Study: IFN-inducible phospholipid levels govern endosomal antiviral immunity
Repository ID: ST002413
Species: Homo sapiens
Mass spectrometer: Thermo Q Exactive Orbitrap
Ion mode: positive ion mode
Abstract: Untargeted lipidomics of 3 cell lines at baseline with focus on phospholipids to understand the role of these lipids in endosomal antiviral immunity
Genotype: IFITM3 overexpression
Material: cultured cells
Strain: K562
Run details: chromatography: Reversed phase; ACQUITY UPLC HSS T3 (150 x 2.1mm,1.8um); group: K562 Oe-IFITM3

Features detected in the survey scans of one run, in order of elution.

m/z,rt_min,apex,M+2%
894.8478,12.22,4.4e4,17
920.8633,12.22,3.6e4,-
169.1776,12.22,2.3e4,-
155.1747,12.22,1.7e4,-
194.1541,12.22,6.7e3,-
218.1905,12.22,6.5e3,-
664.4564,12.22,6.1e3,-
132.1333,12.23,2.5e4,-
255.0178,12.23,9.7e3,-
194.9605,12.23,8.5e3,-
372.3188,12.23,7.9e3,-
220.0335,12.23,7.2e3,-
157.0972,12.23,7.1e3,-
838.7826,12.23,6.5e3,-
986.9108,12.25,6.1e4,-
916.8687,12.25,2.2e4,-
1013.9292,12.25,1.3e4,-
286.2375,12.25,1.0e4,-
125.1157,12.25,6.7e3,-
419.1698,12.25,6.2e3,-
591.5710,12.26,5.6e4,-
565.5555,12.26,4.9e4,-
905.8649,12.26,2.6e4,-
127.1185,12.26,2.1e4,-
671.5731,12.26,2.0e4,-
155.1014,12.26,1.7e4,-
141.1863,12.26,1.5e4,-
931.8799,12.26,1.3e4,-
1012.9252,12.26,1.2e4,-
1001.9222,12.26,1.1e4,-
898.6075,12.26,8.7e3,-
934.8790,12.28,7.0e4,-
838.8212,12.28,5.1e4,-
1315.2032,12.28,3.5e4,-
290.0817,12.28,1.7e4,-
1289.1877,12.28,1.7e4,-
161.1325,12.28,1.2e4,-
127.1305,12.28,1.1e4,-
170.1478,12.28,1.1e4,-
271.2269,12.28,1.1e4,-
227.2005,12.28,8.1e3,-
253.1798,12.28,7.6e3,-
188.1282,12.28,6.3e3,-
908.8636,12.29,7.5e4,21
169.1637,12.29,2.3e4,-
692.6329,12.29,1.9e4,-
687.5480,12.29,1.6e4,-
168.1385,12.29,7.0e3,-
224.1646,12.29,6.8e3,-
441.3206,12.29,6.6e3,-
794.7200,12.29,6.4e3,-
183.1940,12.31,1.3e4,-
878.8518,12.32,1.6e4,-
299.2581,12.32,9.7e3,-
230.1397,12.32,7.2e3,-
196.1890,12.32,5.7e3,-
155.1480,12.34,7.0e4,-
127.1182,12.34,2.4e4,-
127.1192,12.34,1.6e4,-
132.1465,12.34,9.2e3,-
400.3504,12.34,8.9e3,-
922.8794,12.35,4.0e4,24
948.8948,12.35,2.6e4,-
974.9097,12.35,1.5e4,-
143.1391,12.35,5.9e3,-
283.1174,12.37,7.0e3,-
1014.9409,12.38,2.2e4,-
159.1380,12.38,8.3e3,-
267.2316,12.38,8.1e3,-
263.2370,12.38,7.6e3,-
417.3358,12.38,7.2e3,-
657.5839,12.38,6.1e3,-
141.1328,12.40,5.8e4,-
132.1332,12.40,3.2e4,-
918.8841,12.40,2.5e4,-
170.0942,12.40,1.9e4,-
169.2312,12.40,7.1e3,-
228.1594,12.40,7.0e3,-
194.1541,12.40,6.3e3,-
892.8682,12.41,5.7e4,-
988.9257,12.41,5.3e4,31
235.2256,12.41,1.3e4,-
249.2401,12.41,1.3e4,-
249.2661,12.41,1.2e4,-
257.2669,12.41,9.8e3,-
360.2437,12.41,9.3e3,-
176.1435,12.41,8.3e3,-
548.4664,12.41,7.1e3,-
962.9099,12.43,4.7e4,-
936.8946,12.43,4.6e4,29
160.1696,12.43,4.5e4,-
866.8528,12.43,2.3e4,-
235.2483,12.43,1.2e4,-
166.1592,12.43,1.2e4,-
234.9173,12.43,8.1e3,-
196.1332,12.43,7.9e3,-
155.1479,12.43,6.3e4,-
155.1000,12.43,2.0e4,-
170.1176,12.43,1.1e4,-
473.2504,12.43,9.4e3,-
255.1953,12.43,8.5e3,-
1003.9382,12.43,8.1e3,-
243.1784,12.43,7.9e3,-
469.4029,12.43,7.6e3,-
496.8996,12.43,7.3e3,-
202.1438,12.43,6.6e3,-
668.6332,12.46,2.0e4,-
231.1856,12.46,6.2e3,-
249.2662,12.46,1.3e4,-
850.7815,12.46,7.4e3,-
165.1386,12.46,7.3e3,-
461.3595,12.46,6.2e3,-
700.5978,12.46,5.8e3,-
950.9105,12.48,2.6e4,-
976.9258,12.48,1.3e4,-
178.1590,12.48,7.1e3,-
182.1420,12.48,6.5e3,-
946.9152,12.52,1.3e4,-
243.0318,12.52,7.9e3,-
214.1802,12.52,6.4e3,-
216.0530,12.52,6.0e3,-
220.0025,12.52,5.9e3,-
1016.9571,12.55,1.7e4,-
920.8987,12.55,1.3e4,-
990.9416,12.57,2.0e4,-
964.9260,12.58,1.8e4,-
170.1616,12.58,7.8e3,-
680.4820,12.58,7.1e3,-
127.1308,12.58,6.8e3,-
169.2309,12.58,6.4e3,-
1266.9710,12.58,6.0e3,-
450.9364,12.58,5.8e3,-
740.6736,12.58,5.8e3,-
441.3205,12.58,5.7e3,-
169.1639,12.60,2.2e4,-
196.1576,12.60,1.3e4,-
438.3787,12.60,1.2e4,-
276.9019,12.60,7.6e3,-
155.1688,12.60,7.6e3,-
272.1855,12.60,7.2e3,-
200.1839,12.60,6.8e3,-
196.1891,12.60,6.6e3,-
196.1333,12.60,6.3e3,-
433.0043,12.61,1.2e4,-
240.2278,12.61,1.1e4,-
182.1420,12.61,8.6e3,-
209.1609,12.61,6.4e3,-
351.0012,12.61,6.2e3,-
142.1444,12.63,1.8e4,-
155.1609,12.63,5.6e4,-
978.9417,12.63,1.1e4,-
376.2174,12.63,8.2e3,-
206.9920,12.63,7.6e3,-
368.2921,12.63,7.4e3,-
225.9975,12.63,6.5e3,-
183.1494,12.63,6.0e3,-
263.2371,12.63,6.0e3,-
127.1075,12.63,5.9e3,-
169.1454,12.63,5.9e3,-
252.2281,12.66,4.3e4,-
227.2063,12.66,1.8e4,-
249.2666,12.66,1.6e4,-
223.1762,12.66,1.4e4,-
183.1941,12.66,1.3e4,-
271.2356,12.66,1.2e4,-
398.9231,12.66,8.6e3,-
276.2534,12.66,8.5e3,-
226.0229,12.66,7.4e3,-
217.1113,12.69,9.0e3,-
235.9870,12.69,6.3e3,-
182.1540,12.69,7.2e3,-
127.1185,12.71,2.2e4,-
174.1853,12.71,6.5e3,-
155.1769,12.72,8.5e3,-
306.0345,12.72,8.3e3,-
141.1586,12.72,7.2e3,-
203.0877,12.72,7.0e3,-
370.2949,12.72,6.9e3,-
267.2317,12.72,6.0e3,-
266.2438,12.74,8.7e4,-
225.2093,12.74,6.8e4,-
241.2219,12.74,3.8e4,-
132.1334,12.74,3.5e4,-
156.0787,12.74,3.1e4,-
155.1629,12.74,2.9e4,-
249.2401,12.74,2.0e4,-
249.2653,12.74,1.9e4,-
235.2282,12.74,1.8e4,-
132.1217,12.74,1.2e4,-
169.1797,12.74,1.1e4,-
249.2710,12.74,9.7e3,-
286.9306,12.74,7.7e3,-
768.7053,12.74,7.2e3,-
253.1799,12.74,7.0e3,-
239.1490,12.74,6.5e3,-
415.2110,12.74,6.4e3,-
355.6886,12.74,5.8e3,-
285.2514,12.74,5.8e3,-
751.5594,12.74,5.7e3,-
155.1610,12.75,5.4e4,-
